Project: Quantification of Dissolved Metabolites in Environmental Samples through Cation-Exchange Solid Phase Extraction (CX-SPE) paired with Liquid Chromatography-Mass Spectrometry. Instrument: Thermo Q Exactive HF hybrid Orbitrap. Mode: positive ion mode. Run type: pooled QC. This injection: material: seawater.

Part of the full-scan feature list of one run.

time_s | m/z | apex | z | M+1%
574 | 202.108 | 6.7e4 | - | -
574 | 204.124 | 6.6e4 | - | -
574 | 189.114 | 6.6e4 | - | -
574 | 160.108 | 6.5e4 | - | -
574 | 141.066 | 6.5e4 | - | -
574 | 134.071 | 6.4e4 | - | -
574 | 176.092 | 6.2e4 | - | -
574 | 164.118 | 6.1e4 | - | -
574 | 178.098 | 5.7e4 | - | -
574 | 153.102 | 5.6e4 | - | -
574 | 76.076 | 5.6e4 | - | -
574 | 191.129 | 5.3e4 | - | -
574 | 420.120 | 4.9e4 | - | -
574 | 164.082 | 4.7e4 | - | -
574 | 137.107 | 4.3e4 | - | -
574 | 132.077 | 4.2e4 | - | -
574 | 168.077 | 4.1e4 | - | -
574 | 218.103 | 4.1e4 | - | -
574 | 218.139 | 4.0e4 | - | -
574 | 137.071 | 4.0e4 | - | -
574 | 121.076 | 4.0e4 | - | -
574 | 135.067 | 3.3e4 | - | -
575 | 105.045 | 9.2e4 | - | -
575 | 138.066 | 9.0e4 | - | -
575 | 153.077 | 7.1e4 | - | -
575 | 216.124 | 3.1e4 | - | -
575 | 124.042 | 2.2e4 | - | -
575 | 244.118 | 1.8e4 | - | -
575 | 164.107 | 1.8e4 | - | -
576 | 106.053 | 5.4e4 | - | -
576 | 280.984 | 2.4e4 | - | -
577 | 179.064 | 2.1e4 | - | -
578 | 105.045 | 8.9e4 | - | -
579 | 106.053 | 5.4e4 | - | -
580 | 133.064 | 3.0e4 | - | -
580 | 466.991 | 2.7e4 | - | -
580 | 245.150 | 2.0e4 | - | -
580 | 148.112 | 1.8e4 | - | -
581 | 108.081 | 2.1e4 | - | -
581 | 302.305 | 2.1e4 | - | -
581 | 215.088 | 1.9e4 | - | -
581 | 150.113 | 1.7e4 | - | -
582 | 139.988 | 7.9e4 | - | -
582 | 140.057 | 3.6e4 | - | -
582 | 398.125 | 2.5e4 | - | -
582 | 180.982 | 2.3e4 | - | -
582 | 212.901 | 2.2e4 | - | -
582 | 313.996 | 1.9e4 | - | -
582 | 226.108 | 1.7e4 | - | -
582 | 88.022 | 1.5e4 | - | -
582 | 169.986 | 1.4e4 | - | -
583 | 439.211 | 4.0e4 | - | -
583 | 68.050 | 2.9e4 | - | -
583 | 121.029 | 2.4e4 | - | -
583 | 397.398 | 1.9e4 | - | -
584 | 521.217 | 3.3e4 | - | -
584 | 352.047 | 2.9e4 | - | -
584 | 129.041 | 2.7e4 | - | -
584 | 487.079 | 2.5e4 | - | -
584 | 219.047 | 2.1e4 | - | -
584 | 166.086 | 2.0e4 | - | -
584 | 216.067 | 2.0e4 | - | -
584 | 232.061 | 1.9e4 | - | -
584 | 169.097 | 1.9e4 | - | -
584 | 451.115 | 1.0e5 | - | -
584 | 431.014 | 9.7e4 | - | -
584 | 207.018 | 9.1e4 | - | -
584 | 456.027 | 8.2e4 | - | -
584 | 193.002 | 7.0e4 | - | -
584 | 102.055 | 5.6e4 | - | -
584 | 141.983 | 3.3e4 | - | -
584 | 275.991 | 3.0e4 | - | -
584 | 261.121 | 2.5e4 | - | -
584 | 220.133 | 1.8e4 | - | -
585 | 174.011 | 4.3e4 | - | -
585 | 187.144 | 3.3e4 | - | -
585 | 532.720 | 2.9e4 | - | -
585 | 161.038 | 2.7e4 | - | -
585 | 385.099 | 2.4e4 | - | -
585 | 312.041 | 2.2e4 | - | -
585 | 273.147 | 2.1e4 | - | -
585 | 170.118 | 2.0e4 | - | -
586 | 152.029 | 3.8e4 | - | -
586 | 212.258 | 2.7e4 | - | -
586 | 369.101 | 2.6e4 | - | -
586 | 316.188 | 2.3e4 | - | -
586 | 202.180 | 2.0e4 | - | -
586 | 407.050 | 2.0e4 | - | -
586 | 315.301 | 1.9e4 | - | -
586 | 103.956 | 1.9e4 | - | -
587 | 209.013 | 4.3e4 | - | -
587 | 256.984 | 3.0e4 | - | -
587 | 165.991 | 2.7e4 | - | -
587 | 250.178 | 2.2e4 | - | -
587 | 149.060 | 2.2e4 | - | -
587 | 430.022 | 2.1e4 | - | -
588 | 256.059 | 4.9e4 | - | -
588 | 370.963 | 3.4e4 | - | -
588 | 353.207 | 2.5e4 | - | -
588 | 397.974 | 2.3e4 | - | -
588 | 722.510 | 2.2e4 | - | -
588 | 169.002 | 1.8e4 | - | -
588 | 222.113 | 1.6e4 | - | -
589 | 106.053 | 5.4e4 | - | -
589 | 251.223 | 2.3e4 | - | -
589 | 275.277 | 2.3e4 | - | -
589 | 680.994 | 2.1e4 | - | -
589 | 127.062 | 1.9e4 | - | -
589 | 155.081 | 1.8e4 | - | -
589 | 185.129 | 1.7e4 | - | -
590 | 136.022 | 5.1e4 | - | -
591 | 113.046 | 1.9e4 | - | -
591 | 159.030 | 1.9e4 | - | -
591 | 159.113 | 1.5e4 | - | -
592 | 105.045 | 9.3e4 | - | -
592 | 104.107 | 6.3e4 | - | -
592 | 658.246 | 2.6e4 | - | -
592 | 176.139 | 2.2e4 | - | -
593 | 86.097 | 8.6e4 | - | -
593 | 106.053 | 5.2e4 | - | -
593 | 351.991 | 2.3e4 | - | -
593 | 115.964 | 1.9e4 | - | -
593 | 401.124 | 1.7e4 | - | -
594 | 438.141 | 5.5e4 | - | -
594 | 204.087 | 2.9e4 | - | -
594 | 211.294 | 1.8e4 | - | -
594 | 180.160 | 1.7e4 | - | -
594 | 82.014 | 1.6e4 | - | -
595 | 406.203 | 3.8e4 | - | -
595 | 124.100 | 2.1e4 | - | -
595 | 448.164 | 2.1e4 | - | -
595 | 232.062 | 1.7e4 | - | -
595 | 195.113 | 1.6e4 | - | -
595 | 226.211 | 1.5e4 | - | -
596 | 89.035 | 9.4e4 | - | -
596 | 539.227 | 6.6e4 | - | -
596 | 425.177 | 4.4e4 | - | -
596 | 467.147 | 3.9e4 | - | -
596 | 194.997 | 3.1e4 | - | -
596 | 445.667 | 2.6e4 | - | -
596 | 384.221 | 2.5e4 | - | -
596 | 475.705 | 2.5e4 | - | -
596 | 313.996 | 2.4e4 | - | -
596 | 186.222 | 2.1e4 | - | -
596 | 194.129 | 1.9e4 | - | -
597 | 132.077 | 2.1e4 | - | -
597 | 113.060 | 1.9e4 | - | -
597 | 98.985 | 1.9e4 | - | -
598 | 229.072 | 1.7e4 | - | -
598 | 77.039 | 1.6e4 | - | -
598 | 122.007 | 1.6e4 | - | -
598 | 252.025 | 1.5e4 | - | -
599 | 163.110 | 2.8e4 | - | -
599 | 97.084 | 2.8e4 | - | -
599 | 124.041 | 2.3e4 | - | -
599 | 98.097 | 1.3e4 | - | -
600 | 198.149 | 2.1e4 | - | -
600 | 169.097 | 2.1e4 | - | -
600 | 159.030 | 1.7e4 | - | -
600 | 150.113 | 1.7e4 | - | -
601 | 157.108 | 2.8e4 | - | -
601 | 158.093 | 2.7e4 | - | -
601 | 194.104 | 2.5e4 | - | -
601 | 193.109 | 2.5e4 | - | -
601 | 86.072 | 2.2e4 | - | -
601 | 208.119 | 2.2e4 | - | -
601 | 183.088 | 1.9e4 | - | -
601 | 220.119 | 1.7e4 | - | -
601 | 191.129 | 1.5e4 | - | -
601 | 532.721 | 1.4e4 | - | -
602 | 153.114 | 6.7e4 | - | -
602 | 116.082 | 6.6e4 | - | -
602 | 137.082 | 5.9e4 | - | -
602 | 169.108 | 5.3e4 | - | -
602 | 144.113 | 5.2e4 | - | -
602 | 139.098 | 5.0e4 | - | -
602 | 156.113 | 4.5e4 | - | -
602 | 155.093 | 4.1e4 | - | -
602 | 74.080 | 3.9e4 | - | -
602 | 155.129 | 3.6e4 | - | -
602 | 164.093 | 3.3e4 | - | -
602 | 179.093 | 3.2e4 | - | -
602 | 127.098 | 3.0e4 | - | -
602 | 113.082 | 3.0e4 | - | -
602 | 167.129 | 2.9e4 | - | -
602 | 183.124 | 2.8e4 | - | -
602 | 184.108 | 2.7e4 | - | -
602 | 172.108 | 2.7e4 | - | -
602 | 195.088 | 2.6e4 | - | -
602 | 207.124 | 2.4e4 | - | -
602 | 185.104 | 2.4e4 | - | -
602 | 63.027 | 2.3e4 | - | -
602 | 197.104 | 2.2e4 | - | -
602 | 202.108 | 2.2e4 | - | -
602 | 155.082 | 2.2e4 | - | -
602 | 142.061 | 1.9e4 | - | -
602 | 182.129 | 1.8e4 | - | -
602 | 88.087 | 1.8e4 | - | -
603 | 160.133 | 4.9e4 | - | -
603 | 136.047 | 2.4e4 | - | -
603 | 169.145 | 2.3e4 | - | -
603 | 137.071 | 2.2e4 | - | -
603 | 235.075 | 1.6e4 | - | -
603 | 206.103 | 1.4e4 | - | -
604 | 212.901 | 1.9e4 | - | -
604 | 113.046 | 1.7e4 | - | -
604 | 156.102 | 1.6e4 | - | -
605 | 128.057 | 3.0e4 | - | -
605 | 124.041 | 3.0e4 | - | -
606 | 87.045 | 3.5e4 | - | -
606 | 401.124 | 1.6e4 | - | -
607 | 407.050 | 1.4e4 | - | -
608 | 219.047 | 2.1e4 | - | -
608 | 179.990 | 1.9e4 | - | -
608 | 149.060 | 1.9e4 | - | -
608 | 156.081 | 1.3e4 | - | -
609 | 488.178 | 4.9e4 | - | -
609 | 272.134 | 2.9e4 | - | -
609 | 293.063 | 1.9e4 | - | -
609 | 67.030 | 1.7e4 | - | -
609 | 302.305 | 1.6e4 | - | -
610 | 178.986 | 5.3e4 | - | -
610 | 314.018 | 2.7e4 | - | -
610 | 204.124 | 1.9e4 | - | -
610 | 578.274 | 1.7e4 | - | -
610 | 88.022 | 1.4e4 | - | -
611 | 126.078 | 2.7e4 | - | -
611 | 313.996 | 1.8e4 | - | -
612 | 155.129 | 2.5e4 | - | -
612 | 133.063 | 2.4e4 | - | -
612 | 167.129 | 2.3e4 | - | -
612 | 102.075 | 2.1e4 | - | -
612 | 100.040 | 2.0e4 | - | -
612 | 239.149 | 1.7e4 | - | -
612 | 115.123 | 1.5e4 | - | -
612 | 234.918 | 1.3e4 | - | -
613 | 105.045 | 9.0e4 | - | -
613 | 161.092 | 5.2e4 | - | -
613 | 139.098 | 3.7e4 | - | -
613 | 127.050 | 2.0e4 | - | -
613 | 140.986 | 1.8e4 | - | -
614 | 220.064 | 2.8e4 | - | -
614 | 274.090 | 1.7e4 | - | -
614 | 113.046 | 1.7e4 | - | -
615 | 412.390 | 6.0e4 | - | -
615 | 107.050 | 3.7e4 | - | -
615 | 354.336 | 2.2e4 | - | -
615 | 121.076 | 2.0e4 | - | -
615 | 159.113 | 1.5e4 | - | -
616 | 123.067 | 2.3e4 | - | -
616 | 112.095 | 2.2e4 | - | -
616 | 127.098 | 2.2e4 | - | -
616 | 155.082 | 1.9e4 | - | -
616 | 180.102 | 1.8e4 | - | -
616 | 164.082 | 1.4e4 | - | -
616 | 64.016 | 9.2e4 | - | -
616 | 177.113 | 2.6e4 | - | -
616 | 98.080 | 2.4e4 | - | -
616 | 183.124 | 2.3e4 | - | -
616 | 86.072 | 1.9e4 | - | -
616 | 299.160 | 1.3e4 | - | -
617 | 313.996 | 1.9e4 | - | -
617 | 157.134 | 1.8e4 | - | -
619 | 212.033 | 1.0e5 | - | -
619 | 105.045 | 8.3e4 | - | -
619 | 448.193 | 2.9e4 | - | -
619 | 122.060 | 1.6e4 | - | -
619 | 291.069 | 1.6e4 | - | -
619 | 540.230 | 1.4e4 | - | -
619 | 210.113 | 1.3e4 | - | -
620 | 227.139 | 2.7e4 | - | -
620 | 340.123 | 2.5e4 | - | -
620 | 335.158 | 2.2e4 | - | -
620 | 368.601 | 1.8e4 | - | -
620 | 209.154 | 1.8e4 | - | -
620 | 198.149 | 1.8e4 | - | -
620 | 179.990 | 1.6e4 | - | -
620 | 98.985 | 1.6e4 | - | -
620 | 140.986 | 1.5e4 | - | -
620 | 135.067 | 1.5e4 | - | -
621 | 224.100 | 2.5e4 | - | -
621 | 124.042 | 2.4e4 | - | -
622 | 128.071 | 1.3e4 | - | -
624 | 131.163 | 1.7e4 | - | -
624 | 97.065 | 1.6e4 | - | -
624 | 115.095 | 1.4e4 | - | -
624 | 576.193 | 1.4e4 | - | -
625 | 144.066 | 2.4e4 | - | -
625 | 198.185 | 1.9e4 | - | -
625 | 398.125 | 1.7e4 | - | -
625 | 126.055 | 1.6e4 | - | -
625 | 291.138 | 1.6e4 | - | -
625 | 397.398 | 1.6e4 | - | -
625 | 666.132 | 1.5e4 | - | -
625 | 84.058 | 1.5e4 | - | -
625 | 170.097 | 1.4e4 | - | -
626 | 111.069 | 9.9e4 | - | -
626 | 105.045 | 8.3e4 | - | -
626 | 226.108 | 1.5e4 | - | -
626 | 103.956 | 1.5e4 | - | -
627 | 124.041 | 2.8e4 | - | -
627 | 399.347 | 2.3e4 | - | -
627 | 409.674 | 2.2e4 | - | -
627 | 205.068 | 1.9e4 | - | -
627 | 318.301 | 1.8e4 | - | -
627 | 148.112 | 1.7e4 | - | -
627 | 251.223 | 1.6e4 | - | -
627 | 146.081 | 1.4e4 | - | -
627 | 150.112 | 1.4e4 | - | -
627 | 311.945 | 1.4e4 | - | -
629 | 111.075 | 2.2e4 | - | -
629 | 148.097 | 1.8e4 | - | -
629 | 169.097 | 1.3e4 | - | -
630 | 106.053 | 4.8e4 | - | -
630 | 155.043 | 3.4e4 | - | -
630 | 133.064 | 2.4e4 | - | -
630 | 354.337 | 1.9e4 | - | -
630 | 103.051 | 1.3e4 | - | -
630 | 127.062 | 1.3e4 | - | -
631 | 166.975 | 5.9e4 | - | -
631 | 410.374 | 1.7e4 | - | -
631 | 158.077 | 1.7e4 | - | -
631 | 156.102 | 1.5e4 | - | -
632 | 133.061 | 7.4e4 | - | -
632 | 96.081 | 2.0e4 | - | -
632 | 114.055 | 1.5e4 | - | -
632 | 227.132 | 1.5e4 | - | -
633 | 239.149 | 1.7e4 | - | -
633 | 119.040 | 1.7e4 | - | -
633 | 77.039 | 1.5e4 | - | -
633 | 177.113 | 1.4e4 | - | -
634 | 155.093 | 2.5e4 | - | -
634 | 312.117 | 2.4e4 | - | -
634 | 181.108 | 2.1e4 | - | -
634 | 141.113 | 1.8e4 | - | -
634 | 137.071 | 1.6e4 | - | -
634 | 135.067 | 1.6e4 | - | -
634 | 466.991 | 1.6e4 | - | -
634 | 134.118 | 1.5e4 | - | -
634 | 97.065 | 1.5e4 | - | -
634 | 207.124 | 1.4e4 | - | -
635 | 130.098 | 4.9e4 | - | -
635 | 169.109 | 3.6e4 | - | -
635 | 116.082 | 3.1e4 | - | -
635 | 153.114 | 2.9e4 | - | -
635 | 124.041 | 2.9e4 | - | -
635 | 156.113 | 2.2e4 | - | -
635 | 193.109 | 1.7e4 | - | -
635 | 74.080 | 1.6e4 | - | -
635 | 195.088 | 1.4e4 | - | -
636 | 84.045 | 5.5e4 | - | -
636 | 195.122 | 3.4e4 | - | -
636 | 169.058 | 3.3e4 | - | -
636 | 587.248 | 2.4e4 | - | -
636 | 397.974 | 2.3e4 | - | -
636 | 150.113 | 1.8e4 | - | -
636 | 237.076 | 1.8e4 | - | -
636 | 167.129 | 1.4e4 | - | -
636 | 226.211 | 1.4e4 | - | -
636 | 202.108 | 1.3e4 | - | -
636 | 105.045 | 8.3e4 | - | -
636 | 469.705 | 3.3e4 | - | -
636 | 143.154 | 2.4e4 | - | -
636 | 430.022 | 2.0e4 | - | -
636 | 356.881 | 1.9e4 | - | -
636 | 202.180 | 1.7e4 | - | -
636 | 165.068 | 1.4e4 | - | -
636 | 173.129 | 1.3e4 | - | -
641 | 169.097 | 1.5e4 | - | -
642 | 114.055 | 1.8e4 | - | -
642 | 152.118 | 1.8e4 | - | -
642 | 153.102 | 1.6e4 | - | -
642 | 152.071 | 1.3e4 | - | -
643 | 226.122 | 7.2e4 | - | -
643 | 430.023 | 1.9e4 | - | -
643 | 68.050 | 1.8e4 | - | -
643 | 211.294 | 1.5e4 | - | -
643 | 180.102 | 1.5e4 | - | -
644 | 252.144 | 7.1e4 | - | -
644 | 398.125 | 2.1e4 | - | -
644 | 229.119 | 1.5e4 | - | -
644 | 148.112 | 1.4e4 | - | -
644 | 108.081 | 1.4e4 | - | -
645 | 112.040 | 1.8e4 | - | -
645 | 505.120 | 1.6e4 | - | -
645 | 239.149 | 1.6e4 | - | -
645 | 89.060 | 1.3e4 | - | -
646 | 186.222 | 1.4e4 | - | -
648 | 291.069 | 1.9e4 | - | -
648 | 158.118 | 1.5e4 | - | -
648 | 154.086 | 1.4e4 | - | -
649 | 105.045 | 8.2e4 | - | -
649 | 169.002 | 1.8e4 | - | -
649 | 256.264 | 1.4e4 | - | -
649 | 198.185 | 1.4e4 | - | -
649 | 132.056 | 1.3e4 | - | -
649 | 128.118 | 1.3e4 | - | -
650 | 587.249 | 2.1e4 | - | -
650 | 407.050 | 1.7e4 | - | -
650 | 128.071 | 1.4e4 | - | -
